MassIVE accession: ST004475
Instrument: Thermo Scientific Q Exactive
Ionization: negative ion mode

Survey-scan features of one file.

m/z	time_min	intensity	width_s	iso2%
121.039	13.19	4.7e4	27	-
97.000	13.20	8.3e4	11	-
155.063	13.24	3.0e4	25	-
156.999	13.25	9.0e4	9	-
96.939	13.36	6.1e4	4	-
118.994	13.37	5.5e4	5	-
119.077	13.37	4.3e4	6	-
74.024	13.38	2.3e5	4	-
122.033	13.38	2.2e5	6	30
184.098	13.38	1.5e5	4	-
106.041	13.38	1.2e5	6	-
88.040	13.38	7.4e4	6	-
121.073	13.38	5.6e4	5	-
86.025	13.38	5.4e4	3	-
120.988	13.38	4.6e4	5	-
97.041	13.38	4.5e4	4	-
124.052	13.38	4.4e4	4	-
118.051	13.38	3.9e4	3	-
102.056	13.39	1.5e5	5	-
141.071	13.42	1.7e5	7	-
97.000	13.42	6.7e4	6	-
83.049	13.42	4.6e4	9	-
155.064	13.42	3.0e4	8	-
156.999	13.43	9.4e4	23	-
140.964	13.45	1.6e5	9	-
122.034	13.45	1.4e5	3	-
154.940	13.45	3.1e4	23	-
136.863	13.52	3.1e4	42	-
97.000	13.54	5.6e4	15	-
96.939	13.56	5.4e4	3	-
141.071	13.59	1.6e5	10	-
155.063	13.59	3.1e4	26	-
119.077	13.60	3.1e4	4	-
83.001	13.61	3.8e4	3	-
118.993	13.61	3.5e4	10	-
97.000	13.64	5.1e4	6	-
141.070	13.65	1.6e5	3	-
83.001	13.67	3.2e4	4	-
96.939	13.68	5.1e4	5	-
140.963	13.73	1.6e5	8	-
96.939	13.73	4.1e4	7	-
121.073	13.75	2.9e4	11	-
141.070	13.80	1.6e5	7	-
97.000	13.80	5.1e4	8	-
96.939	13.82	5.2e4	6	-
154.940	13.82	3.2e4	11	-
122.033	13.85	1.6e5	20	-
122.033	13.89	1.9e5	10	-
141.071	13.90	1.7e5	18	-
121.073	13.90	4.8e4	3	-
119.077	13.90	4.2e4	22	-
156.998	13.91	9.6e4	20	-
140.963	13.93	1.4e5	6	-
141.070	13.93	1.3e5	2	-
119.077	13.97	3.7e4	18	-
83.049	14.04	4.8e4	29	-
111.020	14.05	3.3e5	4	-
105.017	14.05	1.9e5	132	-
116.035	14.05	1.5e5	3	-
130.051	14.05	9.6e4	3	-
92.034	14.05	7.5e4	3	-
144.067	14.05	7.0e4	3	-
158.082	14.05	6.1e4	3	-
118.051	14.05	4.2e4	4	-
123.036	14.05	4.1e4	4	-
105.019	14.05	3.2e4	5	-
127.015	14.05	3.2e4	3	-
116.973	14.05	2.9e4	9	-
83.001	14.06	4.6e4	22	-
136.863	14.06	3.2e4	12	-
83.050	14.06	2.9e4	4	-
140.964	14.08	1.7e5	23	-
156.999	14.08	8.6e4	5	-
96.939	14.08	4.8e4	18	-
154.940	14.08	3.1e4	10	-
86.025	14.16	5.0e4	3	-
136.863	14.16	4.1e4	9	-
120.988	14.16	3.5e4	3	-
74.024	14.17	1.6e5	5	-
184.098	14.17	7.8e4	7	-
131.091	14.17	4.9e4	6	-
120.988	14.17	4.3e4	3	-
141.071	14.18	1.7e5	16	-
102.056	14.18	9.7e4	7	-
129.077	14.18	4.1e4	4	-
97.000	14.20	4.5e4	9	-
115.004	14.20	3.9e4	13	-
155.064	14.20	3.1e4	9	-
140.964	14.24	1.7e5	12	-
118.994	14.25	3.6e4	16	-
83.050	14.25	2.8e4	5	-
97.001	14.26	3.4e4	3	-
96.939	14.27	4.4e4	31	-
141.070	14.32	1.6e5	8	-
97.000	14.32	4.4e4	4	-
115.004	14.32	3.8e4	27	-
101.061	14.33	8.6e4	383	-
119.076	14.33	4.5e4	9	-
97.001	14.35	3.4e4	9	-
136.863	14.41	3.2e4	17	-
120.988	14.41	3.1e4	4	-
98.974	14.42	3.0e4	7	-
83.050	14.42	2.9e4	4	-
140.963	14.43	1.7e5	6	-
83.001	14.43	3.9e4	19	-
118.994	14.43	3.5e4	12	-
115.077	14.46	1.3e5	528	-
141.070	14.47	1.6e5	4	-
199.170	14.48	1.2e5	385	-
204.971	14.48	7.2e4	120	-
157.123	14.51	1.7e5	392	-
228.932	14.51	3.2e4	92	-
171.139	14.52	9.8e4	389	-
97.001	14.53	3.3e4	6	-
140.963	14.57	1.7e5	9	-
118.994	14.58	3.8e4	11	-
154.940	14.58	3.2e4	11	-
136.863	14.58	3.1e4	7	-
141.071	14.65	1.6e5	9	-
155.063	14.65	3.2e4	18	-
140.964	14.66	1.3e5	8	-
143.108	14.72	1.3e5	375	-
115.004	14.73	4.2e4	9	-
140.963	14.74	1.6e5	3	-
129.092	14.77	6.4e4	152	-
83.001	14.79	3.6e4	9	-
141.071	14.82	1.6e5	6	-
140.964	14.88	1.6e5	12	-
96.939	14.88	4.1e4	24	-
156.998	14.91	9.8e4	71	-
141.071	15.02	1.6e5	10	-
198.954	15.12	4.5e4	136	-
155.064	15.13	2.9e4	20	-
162.960	15.15	6.4e4	119	-
144.975	15.15	2.8e4	85	-
140.963	15.17	1.5e5	6	-
141.070	15.22	1.6e5	4	-
92.975	15.25	2.6e5	6	-
94.972	15.25	8.4e4	18	-
72.993	15.25	6.4e4	5	-
121.039	15.25	3.4e4	9	-
136.863	15.26	3.3e4	53	-
83.049	15.27	5.1e4	6	-
97.000	15.27	4.4e4	14	-
144.067	15.28	6.3e4	3	-
123.027	15.28	6.2e4	3	-
119.076	15.28	6.1e4	6	-
86.025	15.28	5.3e4	3	-
111.020	15.29	3.0e5	3	-
98.025	15.29	3.0e5	3	-
116.035	15.29	1.2e5	3	-
118.994	15.29	9.8e4	3	-
130.051	15.29	8.0e4	3	-
92.034	15.29	6.2e4	3	-
158.082	15.29	5.2e4	3	-
83.001	15.29	5.1e4	5	-
118.051	15.29	3.7e4	4	-
77.015	15.29	3.6e4	3	-
172.098	15.29	3.3e4	4	-
156.998	15.31	9.2e4	3	-
154.941	15.34	2.9e4	10	-
141.070	15.37	2.0e5	14	-
134.866	15.37	6.2e4	143	-
83.049	15.37	5.0e4	9	-
184.098	15.40	1.3e5	9	-
117.056	15.41	2.9e5	5	-
131.071	15.41	2.1e5	5	-
116.035	15.41	1.8e5	4	-
126.056	15.41	1.7e5	12	-
130.051	15.41	1.6e5	2	-
158.082	15.41	1.5e5	2	-
118.993	15.41	1.3e5	4	-
119.076	15.41	9.4e4	6	-
172.098	15.41	9.1e4	2	-
92.034	15.41	7.6e4	4	-
100.004	15.41	7.3e4	10	-
139.020	15.41	6.5e4	5	-
83.001	15.41	5.6e4	9	-
219.087	15.41	4.8e4	16	-
303.145	15.41	4.0e4	10	-
140.072	15.41	3.7e4	5	-
153.017	15.41	3.5e4	5	-
305.161	15.41	3.5e4	11	-
217.108	15.41	3.3e4	31	-
123.036	15.41	3.1e4	4	-
137.061	15.41	2.9e4	9	-
156.067	15.41	2.9e4	6	-
140.963	15.42	2.0e5	6	-
96.939	15.42	5.7e4	9	-
148.906	15.42	4.9e4	22	-
74.024	15.43	2.0e5	17	-
102.056	15.43	1.7e5	23	-
82.041	15.46	1.2e5	30	-
116.973	15.46	7.3e4	4	-
77.015	15.46	5.7e4	8	-
135.045	15.47	1.1e5	12	-
115.004	15.47	7.8e4	22	-
127.997	15.47	7.5e4	10	-
119.077	15.47	7.5e4	8	-
213.015	15.47	5.3e4	355	-
128.045	15.47	3.9e4	32	-
155.071	15.49	2.1e5	9	-
124.040	15.49	1.6e5	4	-
124.052	15.49	1.5e5	4	-
269.212	15.49	1.4e5	4	-
164.072	15.49	1.4e5	4	-
113.061	15.49	1.4e5	4	-
112.041	15.49	1.3e5	10	-
297.243	15.49	1.3e5	4	-
158.082	15.49	1.2e5	2	-
171.066	15.49	1.2e5	9	-
123.056	15.49	1.2e5	11	-
145.087	15.49	1.1e5	4	-
144.067	15.49	1.1e5	2	-
145.098	15.49	1.0e5	4	-
137.036	15.49	1.0e5	5	-
271.228	15.49	1.0e5	3	-
213.150	15.49	9.9e4	3	-
243.124	15.49	9.7e4	3	-
88.040	15.49	9.7e4	11	-
136.040	15.49	8.9e4	10	-
172.098	15.49	8.8e4	3	-
173.082	15.49	8.7e4	10	-
159.103	15.49	8.7e4	4	-
129.077	15.49	8.3e4	4	-
108.046	15.49	8.0e4	9	-
173.118	15.49	7.1e4	3	-
151.051	15.49	6.9e4	6	-
127.077	15.49	6.3e4	4	-
122.061	15.49	6.1e4	9	-
221.067	15.49	6.0e4	6	-
241.108	15.49	5.1e4	4	-
139.051	15.49	5.1e4	7	-
199.134	15.49	5.1e4	10	-
299.259	15.49	4.9e4	3	-
186.113	15.49	4.7e4	3	-
142.051	15.49	4.4e4	9	-
92.025	15.49	4.4e4	5	-
255.197	15.49	4.4e4	2	-
257.139	15.49	4.1e4	3	-
166.062	15.49	4.0e4	7	-
141.030	15.49	3.8e4	4	-
128.072	15.49	3.7e4	5	-
152.047	15.49	3.6e4	4	-
235.182	15.49	3.6e4	4	-
127.015	15.49	3.5e4	5	-
213.113	15.49	3.4e4	5	-
137.072	15.49	3.3e4	9	-
227.165	15.49	3.2e4	7	-
140.036	15.49	3.1e4	11	-
155.046	15.49	3.1e4	4	-
299.006	15.49	3.1e4	13	-
152.083	15.49	3.1e4	5	-
109.030	15.49	3.0e4	5	-
168.103	15.49	3.0e4	5	-
148.044	15.49	2.9e4	4	-
171.077	15.49	2.9e4	8	-
168.067	15.49	2.9e4	12	-
154.087	15.49	2.9e4	6	-
162.020	15.49	2.9e4	9	-
130.061	15.50	2.1e5	4	-
293.176	15.50	2.0e5	3	-
116.035	15.50	1.8e5	4	-
94.030	15.50	1.2e5	10	-
224.166	15.50	1.2e5	2	-
120.988	15.50	1.1e5	3	-
352.213	15.50	1.1e5	2	-
121.074	15.50	1.0e5	5	-
346.260	15.50	9.4e4	4	-
150.056	15.50	9.3e4	9	-
125.036	15.50	8.1e4	5	-
215.051	15.50	8.0e4	4	-
92.034	15.50	7.9e4	5	-
144.045	15.50	7.9e4	4	-
118.051	15.50	7.7e4	4	-
110.036	15.50	7.7e4	5	-
97.041	15.50	7.6e4	6	-
123.035	15.50	7.5e4	3	-
165.038	15.50	7.2e4	2	-
105.019	15.50	6.1e4	4	-
221.155	15.50	6.0e4	3	-
165.078	15.50	5.7e4	5	-
138.067	15.50	5.3e4	5	-
165.067	15.50	5.3e4	4	-
99.047	15.50	5.3e4	4	-
153.067	15.50	4.6e4	4	-
197.093	15.50	4.5e4	5	-
118.030	15.50	4.4e4	12	-
107.036	15.50	4.0e4	4	-
158.072	15.50	4.0e4	3	-
138.056	15.50	3.8e4	4	-
132.057	15.50	3.6e4	5	-
227.129	15.50	3.3e4	4	-
131.083	15.50	3.3e4	5	-
197.082	15.50	3.1e4	6	-
181.062	15.50	3.1e4	21	-
239.129	15.50	3.0e4	4	-
152.072	15.50	2.9e4	9	-
315.145	15.50	2.8e4	9	-
140.964	15.51	1.6e5	7	-
96.939	15.52	9.0e4	6	-
217.836	15.52	7.9e4	9	-
203.023	15.52	5.7e4	18	-
505.988	15.52	3.8e4	15	-
174.992	15.53	2.0e5	18	-
215.838	15.53	1.7e5	13	-
96.976	15.53	1.3e5	12	-
218.006	15.53	7.4e4	25	-
202.026	15.53	5.4e4	22	-
260.892	15.53	3.7e4	20	-
298.931	15.54	7.9e4	13	-
149.046	15.54	2.9e4	16	-
254.959	15.55	4.5e4	10	-
238.910	15.55	3.5e4	14	-
175.025	15.55	3.0e4	17	-
99.926	15.56	1.6e5	20	-
98.972	15.56	9.8e4	6	-
117.929	15.56	8.9e4	9	-
114.934	15.56	3.7e4	20	-
134.895	15.57	1.3e5	9	-
336.887	15.57	1.1e5	9	-
163.025	15.57	8.6e4	9	-
198.918	15.57	8.5e4	8	-
177.040	15.57	7.1e4	17	-
78.936	15.57	5.8e4	5	-
434.864	15.57	5.2e4	8	-
236.953	15.57	4.4e4	15	-
173.009	15.57	4.0e4	8	-
136.892	15.57	3.9e4	10	-
456.846	15.57	3.6e4	9	-
118.999	15.57	3.3e4	7	-
161.914	15.57	3.3e4	10	-
159.965	15.58	1.8e5	15	-
314.905	15.58	1.7e5	7	-
292.923	15.58	1.5e5	6	-
412.882	15.58	8.2e4	7	-
179.056	15.58	6.3e4	12	-
205.035	15.58	4.5e4	8	-
197.895	15.58	4.4e4	6	-
274.872	15.58	3.2e4	6	-
337.040	15.58	3.0e4	9	-
92.034	15.59	6.5e4	2	-
156.997	15.59	5.9e4	4	-
138.980	15.59	4.3e4	2	-
123.035	15.59	3.2e4	7	-
532.840	15.59	3.1e4	6	-
254.913	15.60	1.4e5	7	-
301.217	15.61	6.4e4	13	-
242.080	15.61	4.9e4	7	-
236.903	15.61	3.1e4	9	-
168.043	15.61	2.9e4	6	-
299.202	15.62	5.5e4	21	-
303.233	15.62	4.8e4	33	-
80.963	15.62	3.7e4	12	-
252.924	15.63	3.7e4	19	-
78.937	15.64	6.1e4	6	-
190.936	15.64	3.0e4	4	-
156.998	15.65	1.3e5	10	-
130.061	15.67	3.0e5	3	-
116.035	15.67	1.9e5	3	-
105.017	15.67	1.8e5	3	-
124.052	15.67	1.8e5	3	-
121.073	15.67	1.7e5	3	-
120.988	15.67	1.5e5	2	-
130.051	15.67	1.4e5	3	-
124.040	15.67	1.3e5	3	-
92.034	15.67	1.3e5	2	-
123.036	15.67	1.3e5	3	-
346.260	15.67	1.1e5	4	-
125.036	15.67	8.3e4	3	-
118.051	15.67	8.2e4	3	-
122.025	15.67	8.1e4	4	-
158.082	15.67	8.1e4	3	-
105.019	15.67	7.9e4	3	-
144.067	15.67	7.7e4	3	-
165.038	15.67	6.9e4	4	-
165.078	15.67	6.8e4	4	-
224.166	15.67	6.8e4	3	-
138.980	15.67	6.5e4	2	-
352.213	15.67	6.4e4	4	-
110.025	15.67	6.3e4	3	-
138.067	15.67	5.5e4	5	-
153.067	15.67	5.4e4	3	-
196.073	15.67	5.0e4	4	-
391.021	15.67	4.4e4	3	-
127.051	15.67	4.4e4	21	-
140.977	15.67	4.3e4	11	-
148.063	15.67	4.3e4	3	-
132.057	15.67	4.2e4	3	-
128.072	15.67	3.9e4	3	-
152.083	15.67	3.8e4	5	-
120.989	15.67	3.6e4	4	-
155.083	15.67	3.4e4	3	-
109.030	15.67	3.4e4	3	-
191.113	15.67	3.4e4	5	-
137.072	15.67	3.2e4	4	-
158.072	15.67	3.0e4	9	-
167.082	15.67	3.0e4	5	-
221.155	15.67	2.8e4	5	-
141.071	15.70	1.1e5	11	-
